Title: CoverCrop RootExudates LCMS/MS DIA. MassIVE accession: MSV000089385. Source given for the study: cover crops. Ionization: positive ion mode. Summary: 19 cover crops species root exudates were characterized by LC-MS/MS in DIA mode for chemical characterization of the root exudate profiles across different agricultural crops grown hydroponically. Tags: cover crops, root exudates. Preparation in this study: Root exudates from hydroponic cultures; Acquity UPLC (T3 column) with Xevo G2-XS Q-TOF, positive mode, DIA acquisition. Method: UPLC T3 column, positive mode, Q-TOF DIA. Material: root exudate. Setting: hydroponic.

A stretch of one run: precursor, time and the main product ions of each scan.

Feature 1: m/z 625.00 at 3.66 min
++++ (60-100%) at m/z 393.209.
++ (5-25%) at m/z 84.960 / 91.055 / 133.088 / 166.055 / 174.092 / 174.149 / 177.080 / 192.103 / 199.031 / 201.047 / 220.134 / 279.095 / 289.162 / 303.141 / 362.240 / 394.215 / 407.189 / 439.157 / 506.331 / 583.293 / 597.272.
+ (0-5%) at m/z 105.070 / 112.113 / 115.055 / 120.082 / 136.076 / 148.076 / 152.065 / 202.123 / 245.137 / 273.131 / 331.137 / 409.185 / 493.302 / 507.334.

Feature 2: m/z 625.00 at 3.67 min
++++ (60-100%) at m/z 393.209 / 506.331.
+++ (25-60%) at m/z 199.031 / 220.134 / 289.163 / 303.142 / 439.157 / 583.294.
++ (5-25%) at m/z 84.960 / 91.055 / 105.070 / 112.112 / 115.055 / 136.076 / 146.097 / 149.024 / 153.068 / 160.113 / 165.069 / 166.055 / 174.149 / 177.079 / 192.102 / 201.047 / 210.045 / 216.062 / 245.136 / 246.149 / 273.131 / 279.095 / 331.136 / 362.241 / 394.215 / 493.300 / 507.336 / 597.273.

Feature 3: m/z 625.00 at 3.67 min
++++ (60-100%) at m/z 199.031 / 393.208 / 506.330.
+++ (25-60%) at m/z 84.960 / 201.046 / 246.147 / 279.094 / 289.163 / 303.142 / 439.158 / 583.293.
++ (5-25%) at m/z 91.054 / 105.070 / 112.112 / 115.054 / 120.080 / 146.096 / 149.024 / 152.062 / 153.070 / 160.112 / 165.070 / 166.054 / 174.148 / 210.045 / 216.061 / 220.133 / 245.135 / 273.131 / 278.175 / 331.136 / 347.167 / 361.147 / 493.300 / 507.333 / 597.273.

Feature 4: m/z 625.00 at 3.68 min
++++ (60-100%) at m/z 199.031 / 506.330.
+++ (25-60%) at m/z 84.960 / 201.048 / 245.136 / 246.149 / 273.132 / 279.094 / 289.163 / 303.141 / 393.205 / 493.300 / 507.333 / 583.292.
++ (5-25%) at m/z 91.055 / 105.070 / 112.112 / 115.055 / 120.080 / 149.024 / 152.064 / 153.069 / 160.112 / 165.069 / 166.054 / 174.148 / 210.044 / 216.061 / 278.175 / 301.126 / 331.136 / 347.167 / 361.147 / 439.158 / 477.230 / 597.273.

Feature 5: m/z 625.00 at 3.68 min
++++ (60-100%) at m/z 506.331.
+++ (25-60%) at m/z 199.031 / 246.149 / 289.162 / 303.141 / 393.202 / 493.299 / 507.333 / 583.293.
++ (5-25%) at m/z 84.960 / 91.055 / 112.112 / 115.054 / 120.081 / 149.023 / 152.063 / 153.070 / 160.112 / 165.070 / 166.054 / 174.149 / 201.046 / 216.062 / 245.136 / 256.191 / 265.062 / 273.131 / 278.175 / 279.095 / 290.170 / 301.126 / 331.135 / 347.167 / 361.149 / 477.230 / 597.272.

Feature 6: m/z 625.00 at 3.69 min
++++ (60-100%) at m/z 506.331.
+++ (25-60%) at m/z 199.031 / 289.162 / 507.333.
++ (5-25%) at m/z 84.960 / 91.055 / 105.070 / 112.112 / 114.091 / 120.082 / 149.023 / 152.064 / 153.068 / 160.112 / 165.070 / 166.054 / 174.149 / 177.115 / 201.046 / 245.136 / 246.149 / 273.131 / 278.175 / 279.095 / 290.167 / 301.125 / 303.142 / 331.135 / 347.167 / 361.147 / 393.203 / 477.230 / 493.300 / 523.309 / 583.293 / 597.272.

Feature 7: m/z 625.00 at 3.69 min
++++ (60-100%) at m/z 506.331.
+++ (25-60%) at m/z 289.162 / 507.334.
++ (5-25%) at m/z 84.960 / 91.055 / 105.070 / 112.112 / 149.024 / 152.063 / 153.069 / 165.069 / 174.148 / 199.031 / 201.047 / 245.136 / 246.149 / 273.131 / 279.094 / 290.167 / 301.125 / 303.141 / 347.167 / 361.148 / 393.202 / 477.232 / 493.300 / 583.292 / 597.273.
+ (0-5%) at m/z 114.091 / 115.054 / 120.082 / 128.065 / 265.065 / 277.070 / 278.175 / 331.137.

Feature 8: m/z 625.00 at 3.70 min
++++ (60-100%) at m/z 506.331.
+++ (25-60%) at m/z 289.163.
++ (5-25%) at m/z 84.960 / 91.054 / 149.024 / 152.065 / 165.070 / 174.149 / 199.031 / 201.047 / 246.149 / 273.131 / 279.094 / 290.168 / 301.125 / 303.142 / 347.169 / 348.185 / 393.204 / 477.231 / 493.299 / 507.334 / 583.293 / 597.272.
+ (0-5%) at m/z 105.070 / 112.112 / 114.092 / 115.054 / 120.081 / 153.068 / 160.112 / 162.092 / 265.065 / 278.175 / 361.149 / 505.301.

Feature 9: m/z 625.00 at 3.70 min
++++ (60-100%) at m/z 506.332.
+++ (25-60%) at m/z 199.031 / 289.163 / 507.334.
++ (5-25%) at m/z 84.959 / 91.055 / 112.112 / 114.092 / 115.055 / 146.096 / 149.024 / 152.064 / 153.068 / 160.112 / 165.070 / 171.082 / 174.149 / 201.047 / 246.149 / 265.064 / 279.095 / 290.168 / 301.127 / 303.142 / 347.168 / 348.187 / 361.147 / 393.204 / 477.231 / 493.299 / 505.301 / 583.200 / 583.294 / 597.274.
+ (0-5%) at m/z 120.082 / 421.279.

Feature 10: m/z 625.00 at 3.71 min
++++ (60-100%) at m/z 506.331.
+++ (25-60%) at m/z 199.031 / 246.149 / 289.163 / 303.142 / 477.232 / 507.335.
++ (5-25%) at m/z 84.960 / 91.054 / 112.113 / 114.092 / 115.055 / 128.064 / 149.024 / 152.064 / 153.070 / 160.113 / 165.071 / 166.079 / 171.079 / 174.149 / 176.144 / 201.046 / 247.054 / 265.063 / 279.094 / 301.126 / 347.167 / 348.187 / 361.147 / 421.279 / 493.299 / 505.302 / 583.203 / 583.294 / 597.275.

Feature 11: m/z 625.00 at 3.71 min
++++ (60-100%) at m/z 199.031 / 506.330.
+++ (25-60%) at m/z 165.071 / 246.150 / 289.162 / 303.142 / 347.169 / 477.231 / 583.293.
++ (5-25%) at m/z 84.960 / 91.055 / 105.071 / 112.113 / 115.054 / 120.081 / 149.024 / 152.063 / 153.070 / 166.079 / 171.081 / 174.148 / 177.092 / 200.035 / 201.046 / 215.027 / 217.042 / 247.053 / 265.064 / 279.095 / 348.185 / 361.148 / 421.277 / 493.299 / 505.300 / 507.333 / 597.273.

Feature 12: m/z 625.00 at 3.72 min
++++ (60-100%) at m/z 199.031.
+++ (25-60%) at m/z 165.070 / 246.150 / 289.162 / 477.231 / 506.329 / 583.292.
++ (5-25%) at m/z 84.960 / 91.054 / 105.071 / 112.112 / 114.092 / 149.023 / 152.063 / 153.069 / 166.077 / 168.058 / 171.081 / 174.149 / 200.035 / 201.047 / 215.026 / 217.041 / 247.052 / 265.063 / 279.094 / 287.047 / 293.186 / 303.141 / 347.166 / 348.183 / 361.147 / 493.299 / 505.299 / 507.333 / 597.273.

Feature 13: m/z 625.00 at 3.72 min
++++ (60-100%) at m/z 199.031 / 506.330.
+++ (25-60%) at m/z 165.070 / 246.149 / 289.163 / 347.168 / 477.231 / 493.300 / 583.293.
++ (5-25%) at m/z 84.961 / 91.055 / 105.070 / 112.112 / 115.055 / 149.025 / 152.063 / 153.070 / 166.079 / 171.080 / 174.149 / 177.091 / 200.035 / 201.046 / 215.027 / 217.042 / 233.038 / 247.053 / 265.063 / 279.094 / 303.141 / 319.172 / 329.122 / 361.148 / 505.300 / 507.332 / 597.271.

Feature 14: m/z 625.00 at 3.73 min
++++ (60-100%) at m/z 199.031 / 506.330.
+++ (25-60%) at m/z 165.070 / 215.026 / 246.149 / 289.162 / 347.167 / 477.230 / 493.298 / 507.334 / 583.293.
++ (5-25%) at m/z 84.960 / 91.055 / 112.113 / 114.091 / 152.064 / 153.070 / 168.058 / 171.081 / 174.149 / 177.092 / 201.046 / 206.118 / 217.042 / 233.037 / 247.052 / 265.063 / 279.094 / 303.142 / 319.172 / 324.217 / 329.120 / 361.148 / 363.200 / 505.300 / 597.271.

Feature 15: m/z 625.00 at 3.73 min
++++ (60-100%) at m/z 506.331.
+++ (25-60%) at m/z 199.031 / 246.149 / 347.167 / 477.230.
++ (5-25%) at m/z 84.960 / 91.055 / 105.071 / 112.113 / 152.065 / 153.070 / 165.070 / 168.058 / 174.149 / 177.090 / 201.047 / 206.119 / 215.026 / 233.037 / 247.151 / 265.065 / 279.095 / 289.162 / 303.142 / 319.171 / 329.121 / 331.137 / 361.148 / 363.200 / 478.238 / 479.320 / 493.300 / 505.301 / 507.335 / 583.293 / 597.274.

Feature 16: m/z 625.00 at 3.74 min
++++ (60-100%) at m/z 246.149 / 506.331.
+++ (25-60%) at m/z 347.168 / 477.231 / 507.334.
++ (5-25%) at m/z 84.960 / 91.055 / 105.070 / 112.113 / 115.054 / 120.081 / 152.066 / 165.070 / 168.058 / 174.148 / 177.090 / 199.031 / 201.047 / 206.117 / 215.026 / 233.037 / 247.151 / 279.095 / 289.163 / 303.142 / 319.172 / 329.122 / 331.135 / 361.146 / 363.199 / 478.235 / 479.319 / 493.299 / 505.300 / 583.292 / 597.274.

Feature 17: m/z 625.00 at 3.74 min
++++ (60-100%) at m/z 246.149 / 506.331.
+++ (25-60%) at m/z 215.027 / 347.168 / 477.231 / 507.334.
++ (5-25%) at m/z 84.960 / 91.054 / 105.071 / 112.113 / 115.055 / 132.045 / 149.024 / 160.112 / 168.058 / 174.149 / 177.092 / 199.031 / 201.047 / 206.118 / 213.045 / 233.037 / 238.144 / 247.151 / 279.095 / 289.162 / 319.173 / 348.172 / 361.148 / 363.199 / 478.237 / 479.319 / 493.300 / 505.301 / 583.293 / 597.274.

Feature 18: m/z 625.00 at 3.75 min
++++ (60-100%) at m/z 215.027 / 246.150 / 347.168 / 477.231 / 506.330.
+++ (25-60%) at m/z 84.960 / 91.055 / 112.112 / 132.045 / 201.048 / 233.037 / 279.094 / 363.199 / 583.292.
++ (5-25%) at m/z 105.071 / 115.055 / 149.024 / 164.072 / 168.058 / 174.149 / 177.091 / 199.032 / 206.118 / 213.044 / 247.152 / 289.163 / 319.173 / 348.173 / 361.148 / 421.278 / 451.216 / 478.234 / 493.300 / 505.301 / 507.333 / 597.273.

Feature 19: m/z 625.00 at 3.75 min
++++ (60-100%) at m/z 215.026 / 347.168 / 477.230.
+++ (25-60%) at m/z 84.960 / 132.045 / 168.058 / 206.117 / 233.037 / 246.149 / 279.094 / 319.173 / 363.198 / 506.330 / 583.293.
++ (5-25%) at m/z 91.055 / 105.071 / 112.113 / 115.054 / 120.081 / 149.024 / 152.068 / 164.071 / 174.148 / 177.093 / 200.071 / 201.047 / 213.044 / 234.114 / 361.147 / 421.278 / 451.214 / 478.235 / 491.209 / 493.300 / 505.300 / 597.274.

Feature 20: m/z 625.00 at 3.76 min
++++ (60-100%) at m/z 215.026 / 477.231.
+++ (25-60%) at m/z 84.960 / 168.058 / 206.118 / 233.037 / 319.173 / 347.167 / 583.293.
++ (5-25%) at m/z 91.055 / 105.070 / 112.112 / 115.054 / 120.082 / 128.063 / 132.045 / 149.023 / 174.149 / 200.071 / 201.047 / 208.133 / 234.113 / 246.150 / 279.095 / 333.189 / 361.148 / 363.199 / 421.279 / 436.215 / 449.110 / 451.215 / 478.235 / 491.211 / 493.299 / 506.330 / 597.273.

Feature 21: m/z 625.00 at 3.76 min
++++ (60-100%) at m/z 215.026 / 477.230.
+++ (25-60%) at m/z 84.960 / 168.057 / 206.118 / 233.037 / 319.173 / 333.188 / 347.168 / 363.198 / 583.293.
++ (5-25%) at m/z 91.054 / 105.070 / 112.112 / 114.092 / 115.054 / 132.045 / 149.023 / 152.069 / 174.148 / 201.046 / 208.132 / 216.029 / 238.144 / 246.150 / 270.984 / 279.094 / 289.162 / 361.148 / 393.201 / 436.217 / 449.109 / 451.215 / 478.234 / 493.298 / 523.309.

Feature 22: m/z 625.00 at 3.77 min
++++ (60-100%) at m/z 215.027.
+++ (25-60%) at m/z 84.960 / 168.058 / 206.118 / 233.036 / 279.096 / 319.173 / 333.189 / 347.168 / 363.199 / 477.232.
++ (5-25%) at m/z 91.055 / 105.070 / 112.113 / 115.055 / 149.023 / 152.067 / 162.092 / 174.149 / 190.123 / 201.048 / 208.132 / 216.031 / 238.146 / 270.983 / 322.128 / 361.149 / 393.202 / 436.216 / 449.108 / 451.215 / 478.237 / 493.301 / 523.310 / 583.293 / 597.274.

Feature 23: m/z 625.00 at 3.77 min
++++ (60-100%) at m/z 215.026 / 347.168.
+++ (25-60%) at m/z 84.960 / 112.113 / 168.058 / 201.047 / 233.037 / 279.095 / 333.188 / 363.200 / 436.216 / 451.216 / 477.230 / 493.300 / 583.295.
++ (5-25%) at m/z 91.054 / 105.071 / 115.054 / 136.076 / 152.070 / 153.078 / 162.091 / 174.148 / 190.123 / 206.117 / 208.132 / 220.133 / 238.146 / 319.172 / 322.127 / 348.172 / 361.147 / 393.204 / 437.231 / 449.109 / 523.310.

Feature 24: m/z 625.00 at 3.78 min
++++ (60-100%) at m/z 215.026 / 333.189 / 347.168.
+++ (25-60%) at m/z 84.960 / 91.054 / 112.112 / 152.070 / 168.058 / 201.047 / 233.037 / 238.142 / 279.095 / 361.148 / 363.200 / 437.234 / 451.215 / 493.300 / 583.292.
++ (5-25%) at m/z 105.070 / 115.054 / 136.076 / 153.078 / 162.092 / 174.148 / 190.123 / 192.141 / 220.134 / 287.057 / 322.129 / 334.195 / 393.201 / 405.172 / 421.204 / 449.109 / 477.231 / 523.311.

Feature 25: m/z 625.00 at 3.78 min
++++ (60-100%) at m/z 347.168 / 437.235.
+++ (25-60%) at m/z 84.960 / 201.047 / 215.026 / 279.095 / 333.188 / 451.215 / 493.299.
++ (5-25%) at m/z 91.054 / 105.070 / 112.112 / 115.055 / 119.086 / 136.076 / 152.070 / 153.078 / 168.059 / 174.149 / 190.123 / 192.139 / 220.134 / 233.037 / 238.146 / 287.055 / 348.172 / 361.148 / 362.241 / 363.197 / 393.203 / 405.173 / 421.205 / 438.239 / 449.109 / 523.312 / 583.293.

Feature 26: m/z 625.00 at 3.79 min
++++ (60-100%) at m/z 437.236.
+++ (25-60%) at m/z 333.188 / 347.168 / 451.215 / 493.300.
++ (5-25%) at m/z 84.960 / 91.055 / 105.070 / 112.113 / 115.055 / 133.086 / 152.068 / 162.092 / 174.149 / 190.122 / 192.138 / 201.047 / 215.027 / 220.133 / 233.037 / 238.144 / 279.095 / 287.057 / 361.147 / 362.242 / 363.200 / 391.193 / 393.205 / 405.172 / 421.206 / 438.239 / 449.107 / 452.217 / 494.303 / 523.311 / 583.294.

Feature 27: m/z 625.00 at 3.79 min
++++ (60-100%) at m/z 437.236.
++ (5-25%) at m/z 84.960 / 91.054 / 112.112 / 201.047 / 279.096 / 287.055 / 333.188 / 347.168 / 361.147 / 393.203 / 438.239 / 449.108 / 451.215 / 493.299.
+ (0-5%) at m/z 105.070 / 115.054 / 133.086 / 136.076 / 174.149 / 190.123 / 192.139 / 215.026 / 220.133 / 348.171 / 362.241 / 363.198 / 391.193 / 405.174 / 421.203 / 439.242 / 452.219 / 453.212 / 494.301 / 523.309 / 583.292.

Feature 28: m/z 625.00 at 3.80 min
++++ (60-100%) at m/z 437.236.
++ (5-25%) at m/z 287.055 / 333.189 / 347.168 / 438.239 / 449.109 / 451.215 / 493.300.
+ (0-5%) at m/z 84.960 / 89.060 / 91.054 / 105.071 / 112.112 / 115.055 / 133.087 / 136.075 / 174.148 / 190.124 / 201.047 / 217.105 / 251.090 / 279.094 / 334.194 / 348.173 / 361.149 / 362.242 / 363.200 / 391.194 / 393.202 / 421.205 / 439.243 / 452.220 / 453.210 / 505.301 / 523.311 / 583.295.

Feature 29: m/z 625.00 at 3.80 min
++++ (60-100%) at m/z 437.236.
++ (5-25%) at m/z 287.056 / 333.189 / 347.168 / 438.240 / 449.109 / 451.215.
+ (0-5%) at m/z 84.960 / 89.060 / 91.054 / 105.070 / 112.112 / 133.087 / 137.084 / 174.151 / 177.113 / 190.123 / 201.048 / 222.148 / 251.089 / 279.095 / 334.194 / 361.148 / 362.242 / 363.199 / 391.193 / 393.202 / 415.255 / 421.205 / 437.448 / 439.243 / 452.217 / 453.210 / 493.300 / 505.299 / 523.311.

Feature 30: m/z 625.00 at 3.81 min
++++ (60-100%) at m/z 437.235.
++ (5-25%) at m/z 333.188 / 347.168 / 438.239 / 451.215.
+ (0-5%) at m/z 84.960 / 89.060 / 91.054 / 105.070 / 108.082 / 112.112 / 133.087 / 136.076 / 137.084 / 174.149 / 177.111 / 201.047 / 222.149 / 279.096 / 287.055 / 334.194 / 361.148 / 362.241 / 363.198 / 391.194 / 393.201 / 415.252 / 421.205 / 437.447 / 439.241 / 449.107 / 452.219 / 453.210 / 493.299 / 505.298 / 511.272.

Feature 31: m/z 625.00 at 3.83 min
++++ (60-100%) at m/z 437.236.
++ (5-25%) at m/z 137.084 / 222.149 / 438.239 / 451.215.
+ (0-5%) at m/z 84.960 / 89.060 / 91.054 / 108.081 / 112.112 / 115.054 / 120.081 / 133.087 / 136.076 / 138.089 / 174.092 / 175.039 / 177.113 / 201.047 / 223.151 / 279.094 / 347.167 / 393.204 / 415.253 / 437.447 / 439.242 / 452.219 / 453.209 / 493.300 / 505.300 / 507.315.

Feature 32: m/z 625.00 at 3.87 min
++++ (60-100%) at m/z 437.235.
+++ (25-60%) at m/z 137.084.
++ (5-25%) at m/z 108.081 / 136.076 / 222.149 / 438.239 / 451.215.
+ (0-5%) at m/z 84.960 / 89.060 / 91.054 / 109.089 / 112.112 / 115.055 / 120.081 / 133.086 / 138.089 / 149.024 / 150.091 / 174.091 / 177.111 / 192.103 / 201.047 / 204.101 / 218.154 / 223.152 / 259.151 / 279.094 / 347.168 / 361.147 / 415.254 / 437.447 / 439.241 / 452.219 / 453.210 / 507.316 / 592.368.

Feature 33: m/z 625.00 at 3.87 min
++++ (60-100%) at m/z 437.235.
+++ (25-60%) at m/z 137.084 / 222.149.
++ (5-25%) at m/z 84.960 / 108.081 / 109.088 / 136.076 / 138.089 / 150.092 / 192.102 / 223.151 / 279.095 / 347.168 / 438.239 / 451.215 / 507.315.
+ (0-5%) at m/z 91.054 / 105.070 / 112.112 / 114.091 / 115.055 / 120.081 / 133.087 / 134.061 / 149.024 / 158.098 / 174.092 / 174.148 / 201.047 / 204.102 / 259.151 / 290.175 / 395.216 / 439.241 / 453.210 / 619.414.

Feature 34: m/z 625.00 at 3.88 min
++++ (60-100%) at m/z 137.084 / 192.102 / 222.149 / 437.236.
+++ (25-60%) at m/z 108.081 / 136.076 / 150.091 / 347.167 / 507.315.
++ (5-25%) at m/z 84.960 / 91.054 / 105.071 / 107.073 / 109.088 / 112.112 / 115.055 / 120.082 / 121.091 / 134.060 / 138.089 / 149.024 / 149.085 / 174.091 / 174.149 / 193.105 / 201.047 / 204.103 / 223.152 / 259.152 / 279.094 / 290.175 / 395.215 / 438.239 / 451.214 / 505.300 / 619.415.

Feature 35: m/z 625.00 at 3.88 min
++++ (60-100%) at m/z 192.102.
+++ (25-60%) at m/z 108.081 / 137.084 / 150.091 / 222.149 / 437.235 / 507.314.
++ (5-25%) at m/z 84.960 / 91.054 / 105.070 / 106.066 / 107.075 / 112.112 / 114.092 / 120.081 / 134.061 / 136.076 / 138.091 / 149.023 / 149.084 / 158.096 / 174.091 / 174.148 / 193.105 / 201.047 / 204.102 / 259.151 / 279.094 / 290.175 / 347.168 / 395.215 / 438.240 / 505.300 / 508.319 / 521.257 / 619.415.

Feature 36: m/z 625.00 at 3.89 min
++++ (60-100%) at m/z 192.102.
+++ (25-60%) at m/z 150.091.
++ (5-25%) at m/z 84.960 / 91.055 / 106.066 / 107.074 / 108.081 / 112.113 / 114.091 / 120.081 / 134.060 / 136.076 / 137.085 / 149.024 / 149.084 / 174.092 / 174.149 / 193.105 / 201.048 / 204.101 / 222.149 / 259.151 / 279.094 / 290.175 / 335.194 / 347.167 / 395.217 / 437.235 / 505.299 / 507.315 / 508.318 / 521.256 / 619.416.
+ (0-5%) at m/z 105.070 / 115.054 / 132.081.

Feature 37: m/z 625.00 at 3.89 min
++++ (60-100%) at m/z 192.102.
+++ (25-60%) at m/z 150.091.
++ (5-25%) at m/z 84.960 / 91.054 / 106.066 / 107.074 / 108.081 / 134.060 / 137.086 / 149.023 / 149.084 / 174.092 / 193.105 / 201.047 / 222.149 / 259.152 / 279.094 / 335.195 / 347.168 / 395.215 / 505.299 / 507.315 / 521.256 / 619.416.
+ (0-5%) at m/z 105.070 / 112.112 / 114.092 / 115.054 / 120.081 / 132.082 / 136.077 / 151.093 / 170.117 / 174.148 / 437.236 / 508.316.

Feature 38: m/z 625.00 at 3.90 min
++++ (60-100%) at m/z 192.102.
+++ (25-60%) at m/z 150.091.
++ (5-25%) at m/z 84.960 / 91.054 / 106.066 / 107.074 / 108.081 / 134.060 / 149.024 / 149.084 / 193.105 / 201.047 / 259.152 / 279.095 / 395.216 / 507.315 / 508.318 / 521.257 / 619.416.
+ (0-5%) at m/z 105.070 / 109.102 / 112.112 / 114.091 / 115.055 / 120.081 / 132.081 / 151.094 / 174.092 / 174.149 / 222.147 / 251.091 / 335.194 / 347.167 / 505.299 / 522.265 / 600.280.

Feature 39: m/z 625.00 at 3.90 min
++++ (60-100%) at m/z 192.102.
+++ (25-60%) at m/z 150.091 / 507.315.
++ (5-25%) at m/z 91.055 / 106.065 / 107.074 / 108.081 / 134.060 / 149.024 / 149.084 / 174.092 / 193.106 / 259.152 / 279.094 / 395.216 / 508.319 / 521.257 / 619.416.
+ (0-5%) at m/z 84.960 / 105.070 / 112.112 / 114.092 / 115.055 / 132.082 / 151.094 / 170.117 / 174.148 / 201.047 / 222.148 / 251.089 / 273.072 / 347.167 / 405.173 / 505.300 / 584.439 / 600.277.

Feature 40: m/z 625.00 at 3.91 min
++++ (60-100%) at m/z 192.102.
+++ (25-60%) at m/z 150.091 / 507.315.
++ (5-25%) at m/z 106.066 / 107.074 / 108.081 / 134.060 / 149.023 / 149.084 / 174.092 / 193.105 / 259.152 / 395.215 / 508.318 / 521.256 / 619.415.
+ (0-5%) at m/z 84.960 / 91.054 / 105.070 / 112.112 / 114.092 / 115.054 / 120.081 / 132.081 / 146.096 / 151.094 / 162.128 / 170.117 / 174.149 / 192.242 / 201.047 / 220.170 / 251.090 / 279.094 / 522.262 / 600.278.
